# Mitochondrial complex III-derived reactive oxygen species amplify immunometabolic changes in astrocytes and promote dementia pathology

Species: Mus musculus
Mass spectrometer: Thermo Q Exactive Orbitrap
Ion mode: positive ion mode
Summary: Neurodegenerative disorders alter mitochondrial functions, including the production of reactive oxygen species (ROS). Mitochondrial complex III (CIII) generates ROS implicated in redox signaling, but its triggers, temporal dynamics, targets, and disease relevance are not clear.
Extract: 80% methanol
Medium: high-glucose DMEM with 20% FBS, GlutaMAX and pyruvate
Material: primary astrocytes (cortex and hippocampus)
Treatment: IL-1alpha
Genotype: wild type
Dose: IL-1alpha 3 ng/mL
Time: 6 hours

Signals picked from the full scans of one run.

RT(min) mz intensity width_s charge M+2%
2.86 159.076 1.3e5 229 - -
2.91 302.243 3.1e5 7 1 -
2.91 168.123 2.9e5 7 - -
2.91 320.294 2.5e5 21 1 -
2.91 360.273 1.7e5 11 1 -
2.91 358.258 1.3e5 8 1 -
2.91 267.144 5.7e4 11 - -
2.91 198.185 5.2e4 7 - -
2.91 300.216 4.7e4 9 - -
2.93 288.216 2.6e5 7 1 -
2.93 173.078 1.5e5 7 - -
2.93 231.124 8.1e4 22 - -
2.93 414.299 6.1e4 9 - -
2.93 169.133 5.9e4 9 - -
2.93 472.302 5.8e4 12 - -
2.93 117.066 4.8e4 200 - -
2.93 176.128 4.4e4 5 - -
2.93 232.154 3.3e4 13 - -
2.95 450.320 2.1e5 11 1 -
2.95 432.310 1.3e5 12 1 -
2.95 239.139 1.2e5 85 1 -
2.95 286.201 1.1e5 8 - -
2.95 467.347 9.1e4 11 1 -
2.95 197.077 4.6e4 8 - -
2.95 238.103 3.4e4 10 - -
2.97 332.242 2.0e5 10 1 -
2.97 248.169 1.7e5 9 - -
2.97 129.102 1.4e5 35 - -
2.97 274.201 1.0e5 10 - -
2.97 230.175 6.7e4 9 - -
2.97 212.164 4.9e4 8 - -
2.97 330.227 4.8e4 10 - -
2.97 100.039 4.7e4 65 - -
2.97 118.090 4.0e4 22 - -
3.00 79.021 3.5e5 4 - -
3.00 74.060 2.7e5 28 - -
3.00 207.081 7.7e4 45 - -
3.02 147.112 4.5e4 74 - -
3.04 146.019 3.9e4 46 - -
3.06 86.023 3.2e4 41 - -
3.08 225.999 3.6e4 23 - -
3.10 533.324 4.3e4 19 - -
3.15 107.967 7.8e4 14 - -
3.15 148.993 5.1e4 8 - -
3.15 245.971 3.7e4 14 - -
3.15 208.154 3.5e4 22 - -
3.17 81.025 1.6e5 6 - -
3.17 209.051 6.1e4 8 - -
3.17 184.180 3.1e4 49 - -
3.19 243.064 1.5e5 23 1 18
3.19 204.035 8.9e4 22 - -
3.19 239.025 7.9e4 13 - -
3.19 184.060 7.7e4 20 - -
3.19 226.939 5.8e4 14 - -
3.19 124.052 3.8e4 5 - -
3.21 79.026 1.4e5 18 - -
3.21 185.023 8.8e4 23 - -
3.21 121.047 4.3e4 23 - -
3.21 123.050 4.2e4 6 - -
3.21 202.108 4.1e4 194 - -
3.21 124.964 3.3e4 16 - -
3.23 203.038 6.5e4 23 - -
3.23 393.297 4.7e4 52 - -
3.23 120.052 3.6e4 19 - -
3.25 96.048 1.9e5 24 - -
3.25 241.203 4.8e4 5 - -
3.25 101.003 3.6e4 22 - -
3.27 123.050 9.2e4 8 - -
3.29 124.052 1.1e5 6 - -
3.31 79.012 4.6e4 17 - -
3.31 125.062 3.5e4 19 - -
3.34 79.002 7.2e4 10 - -
3.34 756.550 3.5e4 19 - -
3.36 79.029 1.3e5 18 - -
3.36 336.289 5.6e4 53 - -
3.38 79.025 1.4e5 18 - -
3.38 124.052 1.2e5 14 - -
3.38 167.081 4.5e4 21 - -
3.40 79.028 2.1e5 10 - -
3.40 94.032 1.4e5 47 - -
3.40 164.082 1.1e5 22 - -
3.40 230.247 6.4e4 45 - -
3.40 117.102 4.5e4 66 - -
3.42 119.060 4.9e4 25 - -
3.44 185.092 3.7e4 42 - -
3.44 124.063 3.2e4 12 - -
3.46 123.051 1.2e5 16 - -
3.46 123.061 5.3e4 21 - -
3.46 164.930 3.1e4 85 - -
3.51 80.027 4.7e4 8 - -
3.51 203.183 4.4e4 69 - -
3.53 79.024 3.2e5 14 - -
3.55 79.029 2.0e5 11 - -
3.55 142.948 3.8e4 87 - -
3.55 204.123 3.2e4 29 - -
3.66 150.058 4.0e4 22 - -
3.71 167.092 2.1e5 24 1 7
3.73 260.185 3.3e5 46 - -
3.75 84.057 4.0e4 15 - -
3.79 261.188 5.2e4 46 - -
3.79 197.103 4.7e4 113 - -
3.88 223.117 1.3e5 44 1 -
3.88 126.066 9.3e4 36 - -
3.90 302.195 9.3e4 63 - -
3.93 240.143 8.3e4 46 - -
3.95 199.119 8.3e4 169 - -
3.95 188.091 4.7e4 27 - -
3.95 158.092 3.4e4 46 - -
3.97 245.099 2.5e5 42 - -
3.99 84.057 3.8e4 15 - -
4.06 128.953 1.9e5 234 - -
4.06 151.071 5.7e4 17 - -
4.08 170.073 7.1e4 8 - -
4.08 202.216 3.5e4 34 - -
4.10 258.169 5.0e4 36 - -
4.10 84.057 3.7e4 11 - -
4.13 170.087 5.0e4 20 - -
4.17 153.078 1.2e5 17 - -
4.17 124.075 7.6e4 25 - -
4.17 140.082 6.4e4 213 - -
4.17 171.078 3.9e4 16 - -
4.19 134.060 3.0e5 18 1 -
4.19 154.086 5.5e4 24 - -
4.19 144.927 4.7e4 69 - -
4.19 196.077 4.5e4 16 - -
4.19 143.081 4.3e4 176 - -
4.21 214.087 6.8e4 18 - -
4.26 79.029 2.3e5 341 - -
4.26 84.057 3.1e4 10 - -
4.30 374.170 9.2e4 78 - -
4.34 120.055 6.4e4 275 - -
4.36 304.211 1.2e5 39 - -
4.39 272.185 1.5e5 30 1 -
4.43 400.031 4.7e4 25 - -
4.45 148.097 3.4e5 21 1 -
4.45 248.169 8.9e4 187 - -
4.47 440.053 5.0e4 23 1 -
4.47 500.061 3.9e4 23 1 -
4.49 399.026 1.9e5 26 - -
4.49 459.085 1.0e5 19 1 17
4.49 459.035 4.3e4 25 - -
4.49 415.000 3.8e4 25 - -
4.52 174.149 3.8e4 19 - -
4.54 168.065 5.4e4 23 - -
4.54 84.057 3.8e4 5 - -
4.54 456.985 3.6e4 25 - -
4.54 416.249 3.3e4 42 - -
4.58 142.086 4.4e4 30 - -
4.65 86.023 4.1e4 125 - -
4.69 84.057 3.7e4 8 - -
4.73 118.122 4.6e4 21 - -
4.73 206.117 3.4e4 21 - -
4.84 244.154 1.3e5 20 1 -
4.84 176.105 4.6e4 246 - -
4.84 466.315 3.2e4 21 - -
4.87 266.138 5.0e4 19 - -
4.87 84.057 3.4e4 11 - -
4.95 151.061 8.6e4 17 - -
4.95 496.339 4.9e4 8 - -
4.95 240.101 4.8e4 17 - -
4.95 283.103 4.6e4 19 - -
4.95 84.057 3.4e4 7 - -
4.98 175.029 5.3e4 16 - -
5.00 305.085 3.5e4 15 - -
5.02 222.959 3.1e4 100 - -
5.04 150.112 1.0e5 41 - -
5.04 153.090 6.0e4 159 - -
5.04 111.091 5.8e4 108 - -
5.04 165.044 5.7e4 32 - -
5.07 182.032 9.8e4 183 - -
5.07 164.016 5.5e4 152 - -
5.07 204.993 5.5e4 71 - -
5.09 223.009 4.2e4 101 - -
5.13 176.037 3.4e4 16 - -
5.15 160.133 2.3e5 20 1 -
5.18 184.030 4.5e4 163 - -
5.18 84.057 3.6e4 12 - -
5.20 137.046 2.0e5 26 - -
5.20 107.967 7.7e4 16 - -
5.20 118.081 3.3e4 53 - -
5.22 209.051 2.5e5 12 1 13
5.22 104.107 7.6e4 11 - -
5.22 137.082 6.3e4 96 - -
5.22 168.025 5.4e4 13 - -
5.22 148.993 4.4e4 17 - -
5.22 165.044 4.3e4 24 - -
5.24 251.077 2.1e5 17 1 -
5.29 273.059 8.0e4 18 - -
5.29 112.087 6.6e4 97 - -
5.29 84.057 3.7e4 16 - -
5.31 118.089 5.8e4 7 - -
5.31 224.029 3.5e4 13 - -
5.31 284.087 3.1e4 13 - -
5.33 325.064 3.6e4 15 - -
5.46 190.049 5.6e4 17 - -
5.48 200.103 3.4e5 14 - -
5.51 183.076 1.8e5 16 1 -
5.51 222.084 1.6e5 13 1 -
5.51 178.108 3.8e4 168 - -
5.53 260.160 3.9e4 16 - -
